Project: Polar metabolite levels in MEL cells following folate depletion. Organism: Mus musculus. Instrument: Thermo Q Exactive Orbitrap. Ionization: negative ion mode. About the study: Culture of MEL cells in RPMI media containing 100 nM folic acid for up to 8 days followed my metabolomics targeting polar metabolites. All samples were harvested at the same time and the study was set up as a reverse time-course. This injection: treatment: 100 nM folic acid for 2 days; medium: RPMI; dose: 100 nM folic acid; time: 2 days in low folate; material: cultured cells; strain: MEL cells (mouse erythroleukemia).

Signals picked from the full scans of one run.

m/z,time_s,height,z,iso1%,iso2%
890.472,1196,1.0e5,-,-,-
236.846,1196,1.0e5,-,-,-
434.796,1196,9.6e4,-,-,-
578.687,1196,9.3e4,-,-,-
814.559,1196,8.9e4,-,-,-
198.915,1196,8.6e4,-,-,-
116.994,1196,8.3e4,-,-,-
585.679,1196,8.1e4,-,-,-
188.903,1196,7.9e4,-,-,-
594.665,1196,7.2e4,-,-,-
690.596,1196,6.2e4,-,-,-
236.764,1196,6.2e4,-,-,-
854.516,1196,6.1e4,-,-,-
394.784,1196,6.1e4,-,-,-
236.740,1196,6.0e4,-,-,-
930.424,1196,5.5e4,-,-,-
643.613,1196,5.3e4,-,-,-
244.894,1196,5.0e4,-,-,-
692.594,1196,4.9e4,-,-,-
635.629,1196,4.7e4,-,-,-
120.962,1196,4.5e4,-,-,-
160.895,1196,4.5e4,-,-,-
160.882,1196,4.3e4,-,-,-
433.743,1196,4.0e4,-,-,-
154.864,1196,4.0e4,-,-,-
258.927,1196,2.7e4,-,-,-
650.601,1197,3.9e5,1,24,-
712.603,1197,2.8e5,1,33,92
117.020,1197,2.8e5,-,-,-
568.654,1197,2.8e5,-,-,-
314.852,1197,2.1e5,-,-,-
360.863,1197,1.5e5,-,-,-
638.688,1197,1.5e5,-,-,-
340.831,1197,1.4e5,-,-,-
850.518,1197,1.2e5,-,-,-
396.798,1197,1.2e5,-,-,-
478.727,1197,1.2e5,-,-,-
270.849,1197,1.0e5,-,-,-
754.560,1197,8.6e4,-,-,-
524.709,1197,8.1e4,-,-,-
116.967,1197,7.8e4,-,-,-
678.645,1197,7.3e4,-,-,-
261.910,1197,7.1e4,-,-,-
716.601,1197,7.0e4,-,-,-
540.727,1197,6.3e4,-,-,-
705.615,1197,6.2e4,-,-,-
706.569,1197,5.4e4,-,-,-
972.457,1197,5.4e4,-,-,-
134.926,1197,5.2e4,-,-,-
566.701,1197,5.2e4,-,-,-
232.893,1197,5.2e4,-,-,-
736.647,1197,4.9e4,-,-,-
546.674,1197,4.0e4,-,-,-
627.671,1197,3.6e4,-,-,-
776.603,1197,3.1e4,-,-,-
232.906,1199,2.8e5,-,-,-
239.863,1199,2.0e5,-,-,-
238.885,1199,1.4e5,1,19,-
790.514,1199,1.2e5,-,-,-
357.796,1199,1.1e5,-,-,-
219.883,1199,9.0e4,-,-,-
593.666,1199,7.2e4,-,-,-
452.765,1199,6.7e4,-,-,-
116.929,1199,6.2e4,-,-,-
515.688,1199,5.9e4,-,-,-
158.938,1199,5.1e4,-,-,-
296.883,1199,4.9e4,-,-,-
439.741,1199,4.3e4,-,-,-
254.864,1200,1.9e5,-,-,-
217.920,1200,5.3e4,-,-,-
715.605,1200,5.0e4,-,-,-
378.797,1200,4.8e4,-,-,-
236.981,1200,4.5e4,-,-,-
572.651,1200,4.4e4,-,-,-
82.975,1200,3.6e4,-,-,-
534.752,1200,3.4e4,-,-,-
154.967,1200,3.4e4,-,-,-
158.971,1202,1.3e5,-,-,-
294.853,1202,1.0e5,-,-,-
370.806,1202,6.9e4,-,-,-
694.625,1202,5.2e4,-,-,-
408.762,1202,4.5e4,-,-,-
154.979,1202,3.8e4,-,-,-
156.067,1202,2.9e4,-,-,-
116.956,1203,2.5e5,-,-,-
134.971,1203,9.2e4,-,-,-
116.919,1203,5.6e4,-,-,-
156.940,1204,1.9e5,-,-,-
150.960,1204,1.0e5,-,-,-
514.710,1204,2.7e4,-,-,-
228.849,1204,2.6e4,-,-,-
155.919,1206,1.8e5,-,-,-
194.950,1206,1.1e5,-,-,-
190.036,1206,4.8e4,-,-,-
240.884,1206,4.7e4,-,-,-
458.798,1206,3.5e4,-,-,-
620.716,1207,2.6e4,-,-,-
176.939,1209,6.5e4,-,-,-
72.968,1209,4.3e4,-,-,-
392.776,1209,3.4e4,-,-,-
